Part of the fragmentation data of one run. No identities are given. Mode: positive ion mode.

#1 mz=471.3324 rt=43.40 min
215.0839|17.7
243.1334|15.6
268.9643|14.5
414.7546|14.8
468.4532|15.6
468.7803|21.2
469.2669|31.4
469.3619|25.4
469.4233|17.3
471.3309|100.0

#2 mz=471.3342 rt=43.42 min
121.0088|21.1
218.1684|30.2
321.6815|27.1
428.3490|21.1
434.3868|22.1
469.3289|29.6
469.3597|30.7
469.3961|25.6
469.4334|23.1
471.3314|100.0

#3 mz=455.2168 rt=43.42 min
93.0682|48.7
145.1062|51.3
169.0839|41.2
171.1171|43.7
332.2193|45.4
411.3562|89.9
412.3596|42.8
437.1984|60.5
453.3246|51.3
455.2162|100.0

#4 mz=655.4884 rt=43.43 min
123.0780|26.6
137.1302|26.6
358.2052|27.1
386.1769|30.9
395.1690|30.3
586.8671|28.7
653.4705|100.0
653.5356|85.6
653.7745|30.9
655.4895|76.1

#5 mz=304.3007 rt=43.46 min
45.9295|12.0
92.0643|11.8
107.0446|11.8
173.8992|12.0
185.8421|9.6
212.1235|9.4
212.2400|11.5
293.3386|11.5
302.2842|9.6
304.2993|100.0

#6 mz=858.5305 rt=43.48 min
138.9906|19.9
193.8886|22.9
208.0016|100.0
364.1700|21.4
440.3311|22.6
467.1005|19.9
673.5097|24.8
856.4839|22.9
856.5399|25.6
858.5327|35.0

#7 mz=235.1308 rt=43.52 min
155.8500|50.0
161.8418|5.1
173.0823|23.7
189.8812|28.8
206.9258|21.2
222.0045|40.7
235.1304|100.0

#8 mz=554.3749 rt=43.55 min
125.0010|31.1
247.2385|31.1
271.1781|35.0
415.7458|36.7
551.6425|43.3
552.3589|31.7
552.4153|34.4
552.4639|29.4
552.8266|30.0
554.3712|100.0

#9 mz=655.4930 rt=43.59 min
191.2085|29.8
318.2133|27.7
322.7272|35.1
325.9608|27.7
446.2738|28.2
611.2776|32.4
652.5085|40.4
653.3948|28.7
653.4720|100.0
655.4928|43.1

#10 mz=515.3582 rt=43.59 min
130.9631|18.8
175.0882|22.8
202.1199|18.4
202.1612|20.4
242.9349|19.6
341.3012|20.8
390.8485|23.2
512.3251|24.0
512.4241|20.4
515.3546|100.0

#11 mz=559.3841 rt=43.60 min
245.2181|21.4
301.7091|21.0
356.1532|25.1
430.3636|18.9
474.7270|21.8
542.3400|20.2
556.3779|18.5
557.4215|18.9
557.4528|19.8
559.3890|100.0

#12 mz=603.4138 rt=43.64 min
206.9470|22.3
251.1745|22.3
313.2549|22.7
517.3560|19.4
600.3911|32.2
600.5145|40.9
600.8815|20.7
601.4274|26.9
601.4837|31.0
603.4099|100.0

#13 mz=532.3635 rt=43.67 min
118.0873|15.9
309.1327|14.9
339.2771|23.8
403.3749|22.2
496.8118|14.9
499.4692|17.1
529.3491|22.5
529.4163|20.0
530.3714|46.0
532.3564|100.0

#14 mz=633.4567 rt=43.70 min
214.1321|45.0
442.8629|44.3
495.4527|44.3
565.4732|42.8
630.5095|65.0
631.4661|56.4
631.4782|57.1
631.4967|69.3
633.4525|80.7
633.4585|100.0

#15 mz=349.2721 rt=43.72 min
194.9533|12.1
245.1478|8.1
263.8216|9.5
291.2446|8.1
303.1526|8.3
303.2314|6.7
305.2508|15.7
347.1836|7.4
347.2484|11.4
349.2689|100.0

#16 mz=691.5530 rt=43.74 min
124.9453|11.6
215.1519|12.0
278.1805|10.1
353.2576|26.4
557.2996|9.7
687.4507|12.7
688.6089|11.2
689.5176|26.2
689.5960|11.4
691.5449|100.0

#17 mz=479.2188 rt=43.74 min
124.9408|100.0
128.0673|41.2
142.9545|56.2
164.9296|43.8
239.1144|39.5
289.9091|39.5
308.3086|41.2
439.3428|43.0
457.3622|43.0
461.2068|86.0

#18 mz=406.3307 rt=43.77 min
115.9065|53.4
120.0880|48.5
137.1378|53.4
142.0832|49.5
177.1646|52.4
179.0659|50.5
255.2071|48.5
257.1847|55.3
269.1774|53.4
406.3335|100.0

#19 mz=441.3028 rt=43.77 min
155.0168|60.0
178.1624|61.4
199.1315|72.9
203.1019|70.0
243.1375|74.3
246.2292|70.0
305.2472|75.7
414.7766|62.8
423.1730|100.0
439.3473|68.6

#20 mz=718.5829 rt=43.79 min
184.0709|100.0
282.2867|43.0
300.3017|81.5
539.5239|61.5
556.5315|85.9
557.5321|57.8
577.5075|59.3
715.4753|62.9
715.5286|44.4
718.5732|65.9

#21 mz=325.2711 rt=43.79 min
141.1225|25.2
163.1570|26.3
169.1156|15.7
178.0906|17.7
181.0218|22.7
253.2520|17.2
267.2332|24.7
312.1644|16.2
323.2503|25.2
325.2670|100.0

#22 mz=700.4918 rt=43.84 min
97.1013|92.0
218.1575|100.0
226.0277|90.0
266.0837|92.0
349.2722|84.0
430.9111|88.0
581.5105|98.0
587.1727|90.0
698.5560|90.0
700.4891|86.0

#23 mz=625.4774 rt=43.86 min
175.1024|28.4
175.1288|25.7
205.1106|43.1
226.9461|42.2
229.1599|29.3
311.2943|27.5
610.4279|43.6
611.4373|34.9
623.4677|27.5
625.4702|100.0

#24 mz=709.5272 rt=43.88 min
383.2586|17.3
416.3385|16.7
639.5019|100.0
639.5776|19.8
640.4985|62.2
640.5870|19.5
641.5062|17.7
705.4877|29.4
706.5322|23.5
707.5023|30.6

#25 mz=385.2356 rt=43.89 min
106.0843|42.7
125.1035|33.1
184.1712|43.4
215.1992|32.3
279.2669|42.7
299.1576|37.5
323.6985|33.8
338.3414|52.2
383.2687|73.5
385.2353|100.0

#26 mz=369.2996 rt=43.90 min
114.1281|4.4
147.1284|4.6
186.1541|5.2
199.0083|4.2
201.1712|4.2
238.1685|5.0
260.8973|4.5
355.2439|4.3
367.2704|5.8
369.2982|100.0

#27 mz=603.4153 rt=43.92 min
141.0684|46.1
197.0859|45.4
262.1563|43.8
325.2630|41.5
469.3726|73.8
517.3923|47.7
518.3994|46.1
601.3893|50.8
601.5272|40.8
603.4166|100.0

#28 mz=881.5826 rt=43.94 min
217.0984|41.5
227.2042|20.7
255.2464|20.7
378.2445|20.7
509.2113|20.7
582.3984|21.9
877.5704|22.8
878.5198|21.1
879.5093|21.9
881.5865|100.0

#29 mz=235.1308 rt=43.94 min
75.9727|5.2
158.0944|31.0
182.9422|41.4
201.1175|38.8
203.1331|29.3
214.0072|31.9
214.8836|30.2
219.0985|45.7
229.9941|37.9
235.1314|100.0

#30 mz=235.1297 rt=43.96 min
207.8793|56.5
210.9005|93.5
212.9180|100.0

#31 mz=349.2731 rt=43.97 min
75.9849|7.2
158.9832|9.6
194.9950|7.0
281.0367|9.3
295.9327|7.5
319.1986|7.4
328.7543|9.6
331.3481|7.7
347.2039|7.2
349.2723|100.0

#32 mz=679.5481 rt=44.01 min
495.2707|40.8
496.2772|52.2
537.4778|66.2
538.4971|35.8
551.3259|57.2
607.3961|39.8
663.4584|95.0
676.4553|37.3
677.4799|100.0
679.5440|97.5

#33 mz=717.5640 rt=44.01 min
130.0981|56.2
137.1330|56.2
142.8283|58.1
184.0718|83.8
185.0728|83.8
300.2863|87.6
398.8748|56.2
577.5230|83.8
715.5184|100.0
717.5555|98.1

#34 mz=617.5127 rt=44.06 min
147.1207|49.1
312.2342|46.4
340.2890|47.3
501.1931|100.0
540.2781|46.4
605.4800|46.4
614.4760|56.2
614.5608|52.7
615.4502|65.2
615.4875|83.9

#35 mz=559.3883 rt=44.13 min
252.1268|50.9
255.1383|46.5
264.2640|45.6
301.2512|51.8
305.0352|52.6
433.2247|49.1
473.3507|49.1
486.3364|59.7
557.4453|60.5
559.3875|100.0

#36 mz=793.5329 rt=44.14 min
130.1594|38.3
134.9299|30.9
184.0734|46.3
435.3297|34.6
688.5093|31.5
725.3716|40.7
727.3911|58.6
790.5619|40.1
790.9532|31.5
793.5348|100.0

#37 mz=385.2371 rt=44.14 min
109.1013|17.2
133.0977|20.1
264.2706|17.2
288.2693|16.3
320.0516|15.1
371.2121|22.6
382.4014|17.6
383.2651|18.4
383.3664|16.7
385.2385|100.0

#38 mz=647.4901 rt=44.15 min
443.3012|48.6
509.4597|100.0
510.4623|51.4
510.5019|45.0
581.4761|65.0
644.3773|45.0
644.4950|65.7
644.5121|80.0
645.4352|56.4
645.4998|81.4

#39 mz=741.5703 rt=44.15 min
460.3308|59.1
579.5226|63.6
737.5475|57.6
738.4451|43.2
738.5483|89.4
738.6465|46.2
739.4735|45.4
739.5214|100.0
739.5703|92.4
741.5754|85.6

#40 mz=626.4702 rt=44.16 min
178.1809|34.7
197.1192|35.9
228.8256|43.1
297.2852|34.1
600.3958|34.1
610.4258|72.5
624.4044|39.5
624.4514|49.1
624.6213|35.3
626.4675|100.0

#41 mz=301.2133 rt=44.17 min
215.1722|62.8
240.2225|32.6
254.0533|17.4
262.0287|32.6
263.1178|44.2
284.1283|46.5
299.1497|47.7
299.3492|39.5
301.2115|100.0

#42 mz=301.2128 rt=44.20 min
91.0518|21.5
110.1483|21.5
172.1177|12.4
212.2307|30.2
258.2343|17.7
285.9708|22.5
299.1663|12.0
301.2089|100.0

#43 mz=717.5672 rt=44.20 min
286.2197|21.8
293.2187|20.2
538.5267|23.7
556.5250|26.7
557.0165|22.9
576.8916|21.0
580.3546|20.6
715.5001|23.7
715.5560|55.0
717.5721|100.0

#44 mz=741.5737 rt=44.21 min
147.0821|24.3
184.0701|51.5
290.8774|23.0
469.3320|25.9
685.4225|23.0
737.5570|23.4
738.5307|30.5
738.5826|31.4
739.5328|47.7
741.5707|100.0

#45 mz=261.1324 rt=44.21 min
121.1009|100.0
149.0856|78.6
198.1334|42.9
212.0071|97.6
218.1542|90.5
218.1777|50.0
237.9100|78.6
241.1227|90.5
259.1458|71.5

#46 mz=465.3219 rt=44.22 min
109.0099|63.9
137.1355|67.0
163.1163|57.7
259.1079|47.4
381.3017|51.6
427.3582|58.7
448.3490|61.9
463.2956|50.5
463.3670|76.3
465.3201|100.0

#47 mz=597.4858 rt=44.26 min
109.9589|31.3
172.1210|31.9
190.1171|31.3
301.2209|54.2
559.3867|34.9
594.2930|42.2
595.3279|43.4
595.3841|39.8
595.4855|34.9
597.4867|100.0

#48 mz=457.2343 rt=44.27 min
178.1229|15.7
262.1292|13.0
337.2710|13.8
337.3294|12.8
437.2001|29.0
438.2062|24.5
440.2214|12.5
455.2158|55.4
455.3169|19.3
457.2322|100.0

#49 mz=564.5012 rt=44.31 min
91.0521|35.8
269.1285|34.4
280.1006|43.0
306.7220|33.1
308.1252|56.9
393.2363|38.4
393.3506|35.1
545.4285|34.4
562.3531|36.4
564.4946|100.0

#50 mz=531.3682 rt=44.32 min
137.0557|46.2
176.9927|33.5
194.9974|31.6
208.9209|31.0
250.1778|66.5
369.3332|43.7
529.2639|33.5
529.3788|100.0
529.4415|41.1
531.3692|66.5

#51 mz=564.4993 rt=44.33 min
294.1165|40.5
308.1219|30.3
364.2720|33.2
423.6882|38.2
462.3224|33.2
519.2952|30.9
561.4052|32.0
562.4158|65.7
562.4893|32.6
564.5020|100.0

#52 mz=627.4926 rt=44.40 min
95.0935|24.1
125.0939|26.9
188.1092|26.9
232.1320|24.5
233.1162|24.5
253.1314|25.0
618.8538|32.9
624.0884|24.5
625.4785|100.0
627.4857|46.8

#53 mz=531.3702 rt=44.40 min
120.9697|26.5
137.0622|52.0
179.1507|27.5
242.1551|26.5
375.2064|26.0
417.3713|66.9
505.0657|26.0
529.3096|46.4
529.3630|52.0
529.4073|100.0

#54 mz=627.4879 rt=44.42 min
157.0829|27.5
169.9876|29.1
254.0683|26.5
385.2595|28.6
458.8116|30.1
610.4158|30.1
611.4194|32.6
625.4734|100.0
625.5053|73.5
627.4937|85.2

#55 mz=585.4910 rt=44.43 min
144.0854|56.1
267.1739|65.9
301.2103|61.0
310.2481|59.8
327.2225|58.5
444.8263|78.0
537.4293|54.9
583.4000|62.2
583.9088|64.6
585.4903|100.0

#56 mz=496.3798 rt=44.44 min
124.9360|55.7
135.1330|58.7
201.0775|52.6
218.1483|80.4
228.7558|54.6
300.2277|78.4
301.2392|66.0
480.3431|76.3
493.3735|52.6
496.3732|100.0

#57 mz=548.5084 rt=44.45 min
68.0943|55.7
137.0659|52.2
202.1164|45.2
256.1647|50.4
284.3087|46.1
501.1996|100.0
545.3228|84.3
545.3890|79.2
546.3647|57.4
546.4096|73.9

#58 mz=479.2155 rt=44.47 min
124.9371|24.6
188.1039|15.8
219.1276|14.9
257.2291|16.1
281.2762|16.1
371.1542|16.4
461.2068|28.3
463.4670|18.8
477.3459|16.4
479.2169|100.0

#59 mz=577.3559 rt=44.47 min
104.9926|21.0
301.2107|23.5
303.2293|25.4
373.2488|22.4
574.3959|84.2
574.4349|41.2
574.5027|21.7
575.3898|34.2
575.4728|22.8
577.3524|100.0

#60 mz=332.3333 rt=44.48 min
195.0974|85.4
240.2592|94.5
241.2774|76.4
249.1800|92.7
272.1769|76.4
280.9195|60.0
282.9294|61.8
292.0183|72.7
330.3348|76.4
332.3290|100.0

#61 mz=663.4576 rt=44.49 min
243.1595|25.6
475.3062|23.7
495.2638|100.0
496.1031|24.1
497.2709|33.1
523.4738|62.0
524.4791|31.6
551.3291|32.3
661.4550|91.0
663.4661|63.9

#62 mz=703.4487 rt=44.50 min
167.9903|23.5
184.0678|52.2
271.2697|20.7
560.4779|22.7
562.4857|26.3
639.4925|100.0
640.5035|22.7
701.4734|31.5
701.4879|46.2
701.5320|49.4

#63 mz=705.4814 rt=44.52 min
184.0736|64.1
495.2628|16.1
639.4989|87.5
640.5054|31.3
702.4293|14.7
703.4504|22.4
703.4660|15.0
703.4869|33.6
703.5833|15.9
705.4758|100.0

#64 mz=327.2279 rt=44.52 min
163.0757|28.0
186.2162|25.8
210.8943|16.5
228.9187|20.3
248.8946|22.0
278.9370|22.5
325.1707|32.4
325.2375|26.9
325.2769|29.7
327.2311|100.0

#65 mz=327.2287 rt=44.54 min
160.9698|29.1
181.9428|26.8
263.8535|41.7
278.9368|63.8
307.1292|30.7
309.2725|29.1
325.1297|33.1
325.1730|33.1
325.2516|27.6
327.2307|100.0

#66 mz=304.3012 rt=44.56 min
68.8843|14.5
91.0501|14.0
145.1283|11.7
212.2399|25.1
213.2484|13.0
302.1836|12.7
302.2151|8.6
304.3033|100.0

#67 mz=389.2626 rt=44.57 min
136.9911|19.3
172.0852|15.0
179.1908|19.3
184.8538|15.9
187.1230|28.6
319.1698|14.3
358.1989|15.0
359.1969|14.6
359.2383|14.3
389.2584|100.0

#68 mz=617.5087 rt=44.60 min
132.9460|32.6
146.1191|31.9
164.9266|31.2
242.1551|35.5
476.2934|33.3
615.4090|44.7
615.4374|53.2
615.4861|100.0
615.5251|63.8
617.5024|83.0

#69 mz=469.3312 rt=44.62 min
104.9904|50.0
149.0445|48.9
201.1172|58.5
229.0870|52.1
356.2219|56.4
375.2490|53.2
409.3270|56.4
467.3130|53.2
467.3511|84.0
469.3252|100.0

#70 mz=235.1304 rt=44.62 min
106.0644|29.7
108.0797|22.7
210.8797|25.0
212.9377|3.5
220.8972|24.4
221.0982|27.9
233.2044|14.0
235.1327|100.0

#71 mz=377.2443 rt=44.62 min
71.0598|67.0
115.0666|45.9
160.0880|65.8
197.1273|50.6
226.1979|42.3
272.1408|47.0
374.1751|41.1
374.2520|48.2
375.1975|51.7
375.2836|100.0

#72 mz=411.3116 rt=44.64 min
46.9497|59.1
105.0745|67.5
123.1093|50.6
187.1044|45.8
215.1807|54.2
217.1951|53.0
285.2620|47.0
371.1817|45.8
395.2295|51.8
409.2604|100.0

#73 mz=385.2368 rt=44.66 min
159.1157|43.7
241.1351|29.8
256.0311|32.4
287.1152|29.8
290.1861|29.2
356.2066|29.2
363.2969|30.5
383.2820|50.3
383.3133|55.6
385.2363|100.0

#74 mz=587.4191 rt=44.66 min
145.9149|29.3
190.1245|29.3
221.1099|29.3
249.1578|33.5
283.1733|32.9
345.1664|29.3
426.2947|34.8
585.4362|39.0
585.4758|100.0
585.5647|36.0

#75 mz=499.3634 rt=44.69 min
228.1361|18.3
256.1818|17.7
270.1862|18.0
285.2066|17.3
300.2283|30.4
335.1299|18.3
372.2528|18.7
496.3801|23.2
497.3652|32.2
499.3607|100.0

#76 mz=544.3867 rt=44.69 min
145.0014|35.1
159.1184|41.6
202.1309|37.0
220.9565|34.4
254.2655|37.7
461.1993|34.4
524.5000|94.2
542.4233|39.0
542.5154|100.0
544.3821|97.4

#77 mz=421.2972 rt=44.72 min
185.1597|14.3
235.2377|20.8
287.2273|13.5
332.7032|13.9
350.1987|15.8
374.2298|15.4
403.3557|20.1
419.2109|13.5
419.2516|14.7
421.2954|100.0

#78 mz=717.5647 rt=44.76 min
284.2959|12.3
495.2541|10.4
538.5263|10.2
556.5355|19.2
557.5316|13.9
594.5362|10.2
713.5370|12.7
714.5493|15.3
715.5477|37.9
717.5660|100.0

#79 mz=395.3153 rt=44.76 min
150.1444|17.6
155.0644|19.2
327.2275|70.6
328.2239|20.0
378.3008|24.5
379.3332|16.7
379.3603|19.2
393.2454|22.4
393.2770|18.0
395.3116|100.0

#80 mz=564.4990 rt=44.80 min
294.1148|17.5
295.1180|21.3
308.1299|20.6
309.1412|18.0
378.2043|15.8
392.2127|15.8
516.3550|18.0
561.4785|17.3
562.4211|17.8
564.4932|100.0

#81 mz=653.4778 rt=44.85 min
135.1169|19.2
240.2374|19.8
319.2197|21.4
327.2949|19.5
509.4536|39.3
510.4600|33.8
650.4850|41.2
650.5213|28.9
651.4921|22.1
653.4712|100.0

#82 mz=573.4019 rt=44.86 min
125.0183|32.7
202.1108|30.7
265.0399|30.7
339.9039|33.3
569.3704|33.3
569.8212|38.7
570.4243|42.7
570.5394|30.0
571.4540|31.3
573.3958|100.0

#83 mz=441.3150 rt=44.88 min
151.0735|20.9
190.1301|16.5
221.2194|19.7
233.2196|16.5
252.0097|21.7
295.1254|16.1
327.2160|20.1
393.1844|16.1
425.3595|18.1
441.3115|100.0

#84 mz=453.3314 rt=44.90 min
137.1146|18.1
187.0338|38.0
228.1281|14.5
302.3465|14.5
313.2019|15.6
315.2321|15.9
338.2827|16.7
379.1888|14.9
437.4070|15.2
453.3253|100.0

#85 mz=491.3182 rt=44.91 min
200.0646|27.7
257.1083|30.2
267.1137|24.1
416.2400|21.6
421.2852|52.1
460.2969|27.7
461.3080|25.2
488.3755|29.1
489.3163|100.0
491.3176|34.2

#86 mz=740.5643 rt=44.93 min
184.0774|30.0
598.4824|17.5
665.3846|18.2
736.5519|37.4
736.9887|18.9
737.5388|26.6
737.5590|30.0
738.4951|28.3
738.5668|27.6
740.5631|100.0

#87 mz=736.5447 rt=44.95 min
164.0269|23.3
184.0740|27.8
246.1949|23.7
440.1391|23.3
519.3365|31.0
578.5106|24.1
690.1176|23.3
732.4936|29.0
734.5407|61.2
736.5345|100.0

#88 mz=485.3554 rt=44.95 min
176.1114|34.8
267.1183|60.9
328.2424|46.4
338.2460|36.2
445.2516|34.8
447.3251|57.2
459.3162|60.9
483.3604|58.7
483.3835|57.2
485.3552|100.0

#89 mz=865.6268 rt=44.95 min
184.0760|16.9
275.2202|19.3
513.3182|20.0
580.2553|17.6
685.4529|20.3
861.5026|47.6
862.5097|23.4
863.4675|20.0
863.5778|18.6
865.6188|100.0

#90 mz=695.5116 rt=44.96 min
198.9793|32.5
501.3913|30.1
651.7604|30.1
691.5510|29.4
692.1234|38.6
692.4586|88.3
692.5146|100.0
693.4646|74.9
693.5040|89.0
695.5046|82.2

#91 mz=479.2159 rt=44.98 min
122.0946|21.3
141.0849|28.4
180.9682|22.2
207.0973|22.7
217.1399|20.4
241.1451|22.7
365.1423|20.4
384.2354|21.8
461.2007|26.2
479.2155|100.0

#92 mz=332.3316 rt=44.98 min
62.0005|26.2
74.0560|13.7
212.2337|27.5
228.1796|28.8
240.2712|21.3
287.1633|22.5
316.1332|16.9
320.1408|19.4
330.3246|13.7
332.3282|100.0

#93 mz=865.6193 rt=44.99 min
111.1191|18.0
146.9873|28.7
184.0767|18.7
457.2277|34.9
506.2298|17.0
735.5458|23.2
795.6196|17.0
863.5323|36.7
863.5483|18.3
865.6129|100.0

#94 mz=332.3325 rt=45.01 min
52.9997|21.1
91.0557|20.6
138.1523|24.8
240.2590|19.7
240.9159|22.9
241.2864|21.1
272.0586|19.3
280.9392|20.2
330.1971|17.0
332.3309|100.0

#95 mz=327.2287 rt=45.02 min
75.0549|15.9
150.1336|19.5
210.2011|21.7
240.0890|15.0
268.2538|14.2
284.3082|13.7
311.1312|11.9
325.1892|17.7
327.2246|100.0

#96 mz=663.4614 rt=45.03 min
440.2153|65.1
495.2595|63.3
496.2677|40.2
521.4617|40.2
523.4719|66.3
524.4761|45.6
660.4843|36.7
661.4614|100.0
661.5077|80.5
663.4698|63.3

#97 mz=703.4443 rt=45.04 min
184.0716|100.0
205.0155|40.7
218.1626|41.4
299.1554|42.1
330.2507|40.7
495.2660|55.7
565.4995|52.1
639.4997|44.3
700.4828|57.1
701.4864|61.4

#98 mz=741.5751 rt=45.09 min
184.0715|100.0
303.1974|28.2
333.1963|30.8
395.2695|26.4
603.5316|24.2
737.5437|43.6
738.1357|28.2
738.5450|42.7
739.5545|61.3
739.6184|25.6

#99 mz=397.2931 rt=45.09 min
109.0972|21.4
135.1171|26.7
149.1320|24.6
201.1259|22.5
304.7609|23.0
327.2256|100.0
327.2812|27.3
379.3125|23.5
381.2940|28.9
395.1565|23.5

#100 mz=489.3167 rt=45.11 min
159.0106|28.0
198.0470|21.6
200.0600|24.4
441.3827|22.8
459.3056|30.8
486.3339|23.6
487.2733|22.0
487.3122|24.0
487.3659|34.4
489.3132|100.0

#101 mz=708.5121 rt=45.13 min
184.0759|41.9
495.2625|44.7
551.3289|49.7
639.4978|100.0
640.5090|57.5
663.4501|43.6
705.4953|43.0
706.4874|62.0
706.6144|42.4
708.5042|48.6

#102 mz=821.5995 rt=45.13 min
146.9811|26.3
157.0777|33.2
158.0818|24.1
184.0750|29.3
252.2676|22.4
537.3204|22.8
787.4844|27.1
818.4946|32.8
819.6132|27.1
821.5963|100.0

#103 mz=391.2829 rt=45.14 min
98.9816|52.9
155.0022|56.3
184.1031|54.0
263.1501|57.5
311.2797|49.4
355.2660|54.0
359.3214|51.7
365.7728|49.4
388.3933|55.2
391.2848|100.0

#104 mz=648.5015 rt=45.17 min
285.2379|63.3
364.2568|54.7
495.4470|57.8
509.4558|100.0
509.4707|89.1
509.4846|79.7
580.2216|53.9
624.4273|56.3
645.4718|86.0
645.5151|57.1

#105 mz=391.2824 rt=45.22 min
137.8610|6.1
188.9838|6.2
192.1322|7.0
226.2886|7.5
230.8912|6.7
239.2441|6.4
297.3717|6.4
345.3344|6.2
389.2985|6.2
391.2820|100.0

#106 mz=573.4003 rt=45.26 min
123.1095|21.4
133.0794|20.9
227.1893|22.8
297.1413|21.9
357.2591|23.7
569.8606|29.3
571.2950|22.8
571.4120|38.1
571.6990|28.4
573.3994|100.0

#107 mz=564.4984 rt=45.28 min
109.1052|46.3
336.2694|49.1
350.1713|46.3
456.0943|50.0
470.3708|54.6
478.1913|46.3
480.1936|50.9
561.3184|59.3
561.4280|100.0
562.3572|85.2

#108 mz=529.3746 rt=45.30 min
179.0682|18.6
226.9551|20.9
327.2267|18.2
464.2076|17.8
482.1526|17.4
487.8980|22.9
512.3851|19.0
526.3209|20.5
526.8070|17.8
529.3693|100.0

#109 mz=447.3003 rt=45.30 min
201.1256|52.7
243.9408|79.6
349.2681|49.5
355.8541|52.7
362.1949|54.8
386.2052|68.8
433.2365|55.9
444.8061|100.0
445.2789|73.2
445.3291|65.6

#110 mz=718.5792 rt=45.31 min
284.2925|81.3
327.2267|48.0
369.9024|44.7
370.2505|51.2
388.2281|48.8
556.5219|56.1
557.5378|74.0
715.2062|53.6
715.5109|100.0
715.5466|74.0

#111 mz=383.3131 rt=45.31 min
141.0255|21.3
142.0877|18.0
170.9693|25.1
197.2249|16.9
323.2713|17.5
367.1693|28.4
381.2932|22.4
381.3298|17.5
381.3594|16.9
383.3151|100.0

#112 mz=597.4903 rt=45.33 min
133.1023|41.4
199.1764|35.7
204.1029|37.1
246.2291|37.9
327.2128|40.0
560.3924|47.9
594.5247|37.1
594.5632|36.4
595.3898|45.7
595.4489|100.0

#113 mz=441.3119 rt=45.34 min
117.0396|32.2
130.8250|34.9
148.0850|34.3
176.0824|32.2
203.1870|24.0
216.1418|30.1
341.2184|27.4
371.1647|32.2
439.2586|27.4
441.3148|100.0

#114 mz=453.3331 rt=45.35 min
59.9125|40.9
313.7898|30.7
315.0697|39.4
374.2065|32.1
385.1790|30.7
413.2587|29.9
425.3725|32.8
437.2013|100.0
439.2303|34.3
451.3985|43.8

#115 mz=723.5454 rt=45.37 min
241.1907|3.2
564.3098|3.1
685.4338|100.0
686.4348|50.1
687.4348|11.2
691.4436|3.2
719.5881|3.3
720.5434|4.2
720.5950|4.8
721.5438|7.8

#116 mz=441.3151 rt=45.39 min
205.1864|23.4
211.2258|21.5
305.1905|25.9
340.2774|24.9
371.1779|24.4
373.1710|29.8
373.2593|21.5
419.7018|26.3
424.3503|29.3
441.3145|100.0

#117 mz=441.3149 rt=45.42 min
96.0829|24.0
142.9492|30.5
147.1181|25.5
149.1316|24.5
171.0470|27.5
311.3034|27.0
374.3282|27.0
429.2636|22.5
439.2475|23.5
441.3153|100.0

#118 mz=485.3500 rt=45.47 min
196.0681|30.4
197.9771|20.8
239.2342|21.7
367.2117|26.1
414.2623|25.6
441.3287|19.8
482.3149|26.1
482.3680|31.9
483.2994|19.8
485.3534|100.0

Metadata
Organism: Mus musculus
MS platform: maXis
Material: feces
Dataset: Autism MIA mouse model 20140808
